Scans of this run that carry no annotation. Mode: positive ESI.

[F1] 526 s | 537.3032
**5 to 20%** 101.064; 103.056; 105.074; 109.027; 123.049; 159.115; 187.140; 198.967; 232.172; 240.094; 277.149; 297.246; 312.994; 317.193; 321.171; 349.301; 357.232; 377.213; 384.300; 447.259; 474.218; 491.280; 497.188; 533.186
**20 to 50%** 120.083; 166.087; 504.338
**over 50%** 537.305

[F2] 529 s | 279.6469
**5 to 20%** 102.929; 105.109; 121.020; 135.926; 145.089; 154.941; 163.015; 166.062; 172.952; 181.025; 181.964; 190.956; 191.084; 198.967; 210.966; 234.129; 240.099; 250.117
**20 to 50%** 104.107; 112.991; 118.922; 124.999; 131.000; 136.932; 162.945; 180.957; 192.957
**over 50%** 184.072

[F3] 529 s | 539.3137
**up to 5%** 105.109; 166.085; 176.993; 181.025; 198.965; 212.052; 229.156; 319.196; 337.206; 338.213; 338.278; 443.184; 455.188; 474.202; 502.263; 503.291; 503.335; 520.336; 537.306; 539.310
**5 to 20%** 146.982; 184.073; 337.275; 473.195; 484.250; 502.330
**20 to 50%** 104.108
**over 50%** 483.247

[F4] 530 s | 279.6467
**5 to 20%** 109.102; 115.053; 131.001; 154.125; 154.943; 158.041; 163.016; 163.954; 173.131; 185.075; 190.962; 191.085; 210.969; 226.019; 228.980; 234.126; 235.125; 240.098; 258.043
**20 to 50%** 104.109; 112.990; 118.920; 125.000; 136.930; 162.946; 166.062; 180.957
**over 50%** 184.072

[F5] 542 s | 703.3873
**up to 5%** 104.104; 156.036; 166.126; 173.021; 180.104; 184.075; 199.034; 213.134; 216.216; 217.047; 234.102; 246.987; 265.254; 277.099; 347.100; 352.152; 355.197; 406.798; 463.393; 473.190; 492.223; 493.251; 504.564; 529.373; 545.140
**5 to 20%** 365.105; 541.336
**over 50%** 703.386

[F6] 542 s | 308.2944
**5 to 20%** 95.015; 99.062; 107.047; 108.088; 109.102; 111.060; 112.093; 112.989; 118.924; 123.041; 128.112; 132.000; 132.993; 135.115; 146.097; 158.044; 171.105; 181.122; 183.121; 218.869; 219.879; 221.050; 240.104; 258.029; 261.142; 281.154
**20 to 50%** 306.276
**over 50%** 308.295

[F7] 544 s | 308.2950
**5 to 20%** 91.053; 96.047; 105.064; 108.080; 118.065; 119.084; 124.997; 125.092; 129.074; 135.113; 136.937; 139.113; 146.094; 150.982; 152.142; 155.021; 155.099; 162.959; 166.159; 179.143; 180.951; 184.076; 223.192; 231.173; 292.267; 293.207; 306.266
**over 50%** 308.295

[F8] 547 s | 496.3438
**up to 5%** 105.110; 166.063; 186.079; 258.111; 478.329; 479.331
**5 to 20%** 125.000; 185.077; 313.274; 496.341
**20 to 50%** 104.108
**over 50%** 184.075

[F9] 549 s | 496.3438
**up to 5%** 105.110; 166.063; 186.079; 258.111; 313.274; 478.329
**5 to 20%** 125.000; 185.076; 496.342
**20 to 50%** 104.108
**over 50%** 184.075

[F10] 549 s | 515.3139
**up to 5%** 105.110; 137.046; 162.945; 163.016; 192.958; 198.968; 212.052; 240.099; 257.246; 290.934; 334.965; 415.221; 431.187; 449.203; 475.215; 478.258; 479.329; 485.776; 496.263; 515.315
**5 to 20%** 180.956; 184.074; 460.253; 478.331
**20 to 50%** 104.107; 146.981; 313.273
**over 50%** 459.248

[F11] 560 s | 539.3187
**5 to 20%** 119.015; 124.935; 131.895; 172.005; 174.977; 185.076; 199.989; 221.849; 221.982; 237.190; 238.140; 248.201; 253.031; 253.138; 267.185; 281.114; 293.181; 330.697; 331.225; 355.266; 362.174; 368.710; 369.336; 437.214; 463.076; 466.264; 522.340
**over 50%** 539.316

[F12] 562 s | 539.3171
**5 to 20%** 130.063; 140.069; 141.071; 158.997; 160.099; 177.065; 177.163; 180.107; 180.956; 184.070; 203.058; 222.015; 227.147; 239.125; 266.083; 277.161; 321.879; 341.160; 354.127; 360.138; 385.255; 397.277; 436.151; 453.278; 504.358; 511.793; 523.340
**over 50%** 539.317

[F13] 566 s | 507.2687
**5 to 20%** 139.111; 151.034; 163.119; 207.078; 215.063; 224.912; 228.143; 248.082; 269.041; 294.200; 313.202; 331.247; 335.267; 337.271; 350.092; 404.724; 415.220; 433.226; 434.227; 435.236; 438.350
**20 to 50%** 314.275; 489.257
**over 50%** 176.991; 184.073; 195.004; 313.273; 507.273

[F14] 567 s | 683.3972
**up to 5%** 165.039; 165.092; 195.180; 197.098; 199.183; 214.097; 236.997; 289.095; 341.197; 345.196; 361.201; 363.247; 364.276; 373.238; 428.748; 461.213; 465.234; 485.252; 489.132; 503.510; 551.128; 615.210; 633.237; 650.404
**5 to 20%** 338.213; 419.077; 625.382
**over 50%** 683.399

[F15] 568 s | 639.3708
**up to 5%** 104.108; 128.885; 159.115; 166.096; 197.112; 225.123; 241.139; 261.106; 285.261; 291.133; 354.185; 361.224; 366.172; 366.229; 384.201; 425.377; 458.195
**5 to 20%** 109.099; 203.104; 329.881; 343.218; 363.245; 364.257; 387.199; 389.187; 521.622; 581.362
**over 50%** 639.370

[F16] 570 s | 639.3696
**5 to 20%** 112.991; 136.124; 145.015; 155.011; 155.064; 165.164; 180.134; 203.110; 205.203; 295.241; 311.262; 313.233; 313.270; 321.243; 338.203; 339.196; 343.223; 346.072; 352.070; 383.255; 410.179; 490.157; 541.304; 581.358; 612.945; 622.871
**20 to 50%** 610.339
**over 50%** 639.371

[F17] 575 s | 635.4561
**up to 5%** 232.057; 243.091; 255.129; 299.133; 317.213; 320.194; 321.234; 323.179; 333.172; 334.246; 335.130; 335.172; 335.222; 339.157; 340.223; 353.174; 356.301; 357.218; 363.257; 365.266; 373.227
**5 to 20%** 319.192; 338.207; 339.196; 635.455
**20 to 50%** 356.218
**over 50%** 337.205; 355.214

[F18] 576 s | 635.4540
**up to 5%** 180.107; 243.087; 261.100; 317.215; 320.193; 321.231; 333.183; 335.221; 339.193; 339.247; 340.129; 341.206; 353.194; 355.270; 356.261; 367.367; 368.281; 425.370
**5 to 20%** 319.193; 335.167; 337.266; 338.206; 356.217; 373.223; 374.224; 635.454
**over 50%** 337.204; 355.214

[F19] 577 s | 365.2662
**up to 5%** 124.077; 137.096; 144.085; 144.969; 149.023; 189.045; 197.004; 199.127; 215.028; 243.103; 254.113; 269.179; 276.194; 291.995; 301.352; 307.261; 319.217
**5 to 20%** 139.008; 163.078; 175.111; 178.075; 191.032; 223.088; 266.203; 323.221; 357.303; 363.248
**over 50%** 365.266

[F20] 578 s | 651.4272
**up to 5%** 193.020; 216.052; 239.093; 253.056; 259.205; 273.215; 321.237; 337.175; 352.180; 352.246; 368.294; 370.184; 460.236
**5 to 20%** 203.016; 256.075; 259.058; 331.139; 333.166; 334.168; 351.185; 351.277; 354.183; 355.178; 367.276; 371.192
**20 to 50%** 336.168
**over 50%** 335.166; 353.177

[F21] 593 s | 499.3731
**5 to 20%** 78.957; 114.062; 174.987; 184.076; 196.081; 210.132; 219.015; 219.124; 241.167; 247.209; 255.101; 259.109; 266.005; 275.150; 283.130; 287.157; 309.133; 317.178; 339.292; 340.300; 349.129; 369.163; 403.321; 443.299; 469.364; 470.371; 497.356
**over 50%** 499.376

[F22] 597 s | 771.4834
**5 to 20%** 97.060; 137.055; 173.096; 186.021; 241.112; 243.125; 246.094; 257.065; 300.165; 317.203; 319.277; 353.118; 365.267; 395.986; 429.258; 429.377; 430.263; 437.742; 442.286; 494.301; 535.722; 573.464; 590.762; 598.289; 713.363; 713.942; 730.609
**over 50%** 771.486

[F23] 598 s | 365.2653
**5 to 20%** 95.086; 119.088; 124.059; 131.039; 135.117; 176.146; 177.057; 188.947; 197.123; 199.034; 204.091; 207.041; 218.072; 229.914; 237.125; 239.136; 243.084; 245.035; 253.078; 257.141; 258.220; 289.094; 300.899; 337.219; 338.094; 360.269; 363.248
**over 50%** 365.267

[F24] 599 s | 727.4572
**5 to 20%** 95.083; 133.089; 148.090; 197.190; 198.107; 227.081; 282.966; 286.007; 299.135; 341.170; 348.401; 359.926; 366.264; 371.240; 380.035; 383.332; 389.196; 405.500; 424.301; 443.223; 447.268; 451.336; 562.969; 574.087; 661.920; 682.269
**20 to 50%** 365.268
**over 50%** 727.459

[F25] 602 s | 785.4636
**5 to 20%** 107.084; 129.068; 148.119; 159.092; 199.141; 243.098; 278.994; 287.973; 310.694; 313.106; 323.168; 347.893; 357.212; 365.257; 394.950; 406.954; 415.285; 477.334; 481.150; 497.147; 505.184; 506.547; 513.041; 613.077; 672.781; 697.363; 729.369
**over 50%** 785.464

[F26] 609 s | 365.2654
**5 to 20%** 107.080; 112.076; 112.968; 119.082; 125.002; 135.038; 149.028; 167.029; 179.055; 179.103; 184.163; 203.183; 230.050; 241.195; 245.116; 247.078; 249.216; 257.257; 264.296; 274.185; 275.067; 321.202; 324.158; 327.227; 329.166; 337.199
**20 to 50%** 363.244
**over 50%** 365.265

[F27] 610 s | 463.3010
**5 to 20%** 95.083; 98.986; 110.971; 117.077; 118.084; 129.979; 151.119; 152.064; 160.129; 172.122; 193.106; 237.125; 237.162; 257.088; 267.169; 277.055; 284.111; 285.178; 291.166; 303.086; 318.191; 320.134; 323.032; 330.224; 337.266; 395.693; 412.317
**over 50%** 463.301

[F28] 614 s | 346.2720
**5 to 20%** 97.099; 109.100; 115.968; 119.084; 119.110; 161.097; 166.059; 199.101; 201.160; 216.096; 269.169; 280.168; 283.103; 284.117; 286.188; 286.252; 291.156; 295.227; 297.119; 299.144; 303.174; 307.176; 313.152; 315.721; 317.174; 341.252; 344.227
**over 50%** 346.270

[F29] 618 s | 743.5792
**up to 5%** 142.948; 283.266; 321.240; 324.210; 386.303; 407.184; 444.315; 462.336; 639.490; 741.480
**5 to 20%** 325.233; 326.237; 443.312
**20 to 50%** 324.258
**over 50%** 323.255

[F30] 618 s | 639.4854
**up to 5%** 313.296; 338.157; 359.235; 385.296; 491.261
**5 to 20%** 165.090; 314.342; 319.225; 322.212; 327.168; 336.144; 337.159; 340.220; 341.221; 343.190; 343.224; 356.217; 359.202; 360.228; 363.249; 376.250; 637.482; 639.491
**20 to 50%** 321.207; 358.232; 375.240
**over 50%** 339.219; 357.231

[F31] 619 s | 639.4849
**5 to 20%** 224.090; 261.164; 313.269; 316.898; 317.204; 321.210; 322.208; 323.118; 323.257; 327.219; 335.124; 339.142; 346.274; 355.219; 357.314; 359.255; 361.213; 363.254; 364.253; 367.698; 376.242; 639.492
**20 to 50%** 165.092; 340.224; 358.235; 375.238
**over 50%** 339.221; 357.231

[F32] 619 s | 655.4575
**up to 5%** 201.041; 261.224; 265.262; 323.243; 336.174; 340.186; 341.175
**5 to 20%** 285.240; 299.118; 301.148; 324.251; 335.170; 336.265; 338.185; 339.184; 351.248; 353.188; 353.263; 354.201; 357.196; 371.187; 373.201; 616.428; 653.397; 655.451
**20 to 50%** 356.195
**over 50%** 337.181; 355.191

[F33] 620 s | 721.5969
**5 to 20%** 129.090; 130.095; 135.119; 143.107; 149.132; 163.150; 171.140; 181.158; 185.153; 189.165; 201.165; 209.154; 215.182; 221.156; 223.163; 247.241; 275.198; 284.263; 303.226; 321.262; 339.266; 403.321
**20 to 50%** 175.146; 265.252; 283.264; 340.271; 386.311
**over 50%** 385.308

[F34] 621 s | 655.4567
**5 to 20%** 163.147; 165.089; 190.010; 203.032; 231.086; 257.139; 285.093; 285.242; 299.119; 327.221; 328.241; 333.144; 335.169; 335.265; 336.177; 339.184; 351.247; 352.248; 353.194; 357.199; 359.184; 373.198; 375.250; 655.458
**20 to 50%** 338.183; 356.196
**over 50%** 337.180; 355.193

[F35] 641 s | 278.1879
**5 to 20%** 75.097; 105.067; 109.103; 121.028; 133.100; 135.020; 150.033; 167.026; 173.089; 175.158; 178.074; 183.180; 186.126; 190.968; 195.922; 200.142; 201.042; 203.042; 206.084; 214.035; 218.109; 233.132; 235.137; 251.134; 256.266; 264.160
**20 to 50%** 234.133
**over 50%** 149.023

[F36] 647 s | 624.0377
**up to 5%** 125.990; 166.097; 245.942; 269.940; 274.927; 289.937; 311.937; 321.239; 327.227; 331.951; 345.234; 351.960; 352.954; 373.960; 393.967; 413.977; 415.971; 455.984; 457.987; 475.992; 541.009; 558.017; 559.017; 624.036
**5 to 20%** 165.090; 477.989; 540.005
**over 50%** 622.028

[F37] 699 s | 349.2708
**5 to 20%** 92.058; 107.084; 109.064; 116.989; 122.068; 123.043; 128.946; 129.070; 137.058; 147.008; 149.020; 177.166; 178.051; 199.012; 207.060; 208.003; 215.033; 221.121; 228.858; 255.125; 257.088; 264.260; 296.157; 309.172; 311.175; 335.151; 336.831
**over 50%** 349.272

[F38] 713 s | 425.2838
**5 to 20%** 119.086; 132.109; 132.983; 143.082; 145.014; 164.926; 166.084; 176.989; 189.004; 195.063; 202.167; 223.091; 237.089; 241.115; 251.203; 254.078; 259.048; 283.111; 294.302; 301.132; 309.137; 334.194; 336.962; 337.168; 343.166; 355.194; 355.260
**over 50%** 425.285

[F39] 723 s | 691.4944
**5 to 20%** 95.089; 176.025; 184.074; 216.961; 267.012; 277.254; 312.263; 313.141; 337.072; 338.862; 341.101; 341.256; 342.307; 347.201; 362.189; 365.233; 368.324; 371.179; 389.192; 441.476; 452.186; 460.309; 463.200; 469.329; 588.113; 630.075; 686.894
**over 50%** 691.497

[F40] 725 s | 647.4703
**5 to 20%** 121.064; 140.069; 155.007; 163.164; 166.115; 175.071; 244.861; 290.872; 301.139; 303.090; 305.253; 308.159; 321.240; 331.091; 331.196; 339.237; 343.245; 367.161; 368.992; 376.244; 379.172; 513.127; 513.303; 520.261; 549.086; 555.420; 583.149
**over 50%** 647.470

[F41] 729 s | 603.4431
**5 to 20%** 156.993; 161.981; 164.926; 184.984; 191.958; 219.024; 228.936; 244.920; 245.038; 300.000; 310.092; 312.027; 316.304; 320.123; 327.146; 328.308; 329.231; 351.085; 354.909; 356.837; 381.101; 386.202; 391.997; 417.215; 429.208; 466.053; 574.226
**over 50%** 603.442

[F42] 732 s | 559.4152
**5 to 20%** 117.954; 141.158; 153.994; 158.962; 167.016; 185.895; 193.028; 198.001; 208.938; 232.096; 232.135; 239.128; 247.121; 256.269; 256.903; 258.188; 269.178; 270.079; 311.189; 328.226; 334.114; 382.037; 405.320; 420.062; 424.322; 472.331; 513.311
**over 50%** 559.412

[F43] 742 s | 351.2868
**5 to 20%** 119.082; 129.090; 134.024; 148.087; 158.126; 162.994; 165.066; 169.074; 170.987; 173.081; 178.173; 184.894; 188.160; 191.177; 215.051; 224.891; 258.045; 259.125; 276.219; 294.203; 304.250; 311.168; 313.803; 314.215; 316.110; 349.186; 349.290
**over 50%** 351.285

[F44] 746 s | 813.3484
**5 to 20%** 130.084; 291.075; 342.308; 348.294; 351.239; 351.282; 385.323; 409.295; 470.324; 475.301; 520.287; 558.347; 810.653
**20 to 50%** 150.999; 184.072; 257.028; 341.301; 347.294; 383.312; 437.287; 460.272; 478.284; 580.319
**over 50%** 459.268; 477.276; 519.291; 579.313; 813.353

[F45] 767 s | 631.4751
**5 to 20%** 120.080; 153.046; 154.083; 157.018; 238.023; 260.070; 267.966; 278.079; 284.820; 286.817; 305.256; 310.820; 319.963; 325.200; 335.067; 341.946; 363.283; 364.261; 388.757; 395.096; 413.860; 443.135; 485.174; 517.617; 553.454; 575.069; 629.511
**over 50%** 631.471

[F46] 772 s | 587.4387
**5 to 20%** 140.048; 140.076; 162.900; 245.032; 254.124; 264.981; 281.143; 282.094; 285.130; 286.127; 287.135; 293.246; 298.041; 300.200; 301.143; 308.170; 324.226; 353.133; 361.674; 390.911; 423.319; 454.272; 487.401; 498.668; 566.658
**20 to 50%** 300.141
**over 50%** 299.139; 587.441

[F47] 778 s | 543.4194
**5 to 20%** 59.907; 117.857; 131.975; 159.117; 165.087; 176.125; 180.109; 237.144; 245.157; 258.911; 263.156; 275.209; 279.001; 284.818; 293.147; 310.263; 320.895; 327.227; 330.823; 332.257; 343.230; 394.259; 402.264; 420.873; 447.199; 503.179; 541.261
**over 50%** 543.426

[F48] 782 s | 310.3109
**5 to 20%** 91.052; 125.090; 138.093; 146.067; 156.008; 161.132; 164.153; 164.870; 165.084; 171.023; 173.096; 177.068; 193.092; 198.910; 202.894; 210.101; 212.876; 225.150; 230.134; 231.013; 234.138; 246.993; 251.247; 252.146; 256.260; 270.912; 275.865
**over 50%** 310.308

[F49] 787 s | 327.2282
**5 to 20%** 95.082; 115.965; 119.090; 121.099; 122.079; 124.087; 124.107; 126.965; 136.082; 137.132; 140.076; 149.139; 153.019; 202.870; 212.108; 220.105; 246.890; 247.020; 247.884; 252.882; 256.260; 257.157; 271.089; 285.261; 303.299; 309.273
**20 to 50%** 325.211
**over 50%** 327.227

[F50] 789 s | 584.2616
**up to 5%** 210.091; 211.085; 213.101; 224.109; 227.116; 239.116; 240.124; 268.118; 269.104; 271.107; 271.144; 284.117; 285.121; 287.135; 288.146; 298.127; 569.240
**5 to 20%** 297.121; 300.141; 301.150; 584.260
**20 to 50%** 286.130
**over 50%** 299.139

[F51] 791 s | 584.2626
**up to 5%** 211.088; 213.101; 225.103; 226.107; 240.124; 253.097; 268.118; 269.104; 270.106; 271.106; 271.142; 284.114; 288.143; 298.129; 302.157; 452.213; 479.234; 511.234; 525.257; 569.235
**5 to 20%** 227.116; 287.135; 297.123; 300.142; 301.149; 584.262
**20 to 50%** 286.131
**over 50%** 299.139

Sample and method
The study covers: Homo sapiens, Rattus norvegicus
Instrument: maXis
Preparation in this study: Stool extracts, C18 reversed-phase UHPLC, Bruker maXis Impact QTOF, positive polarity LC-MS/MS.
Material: stool
Method: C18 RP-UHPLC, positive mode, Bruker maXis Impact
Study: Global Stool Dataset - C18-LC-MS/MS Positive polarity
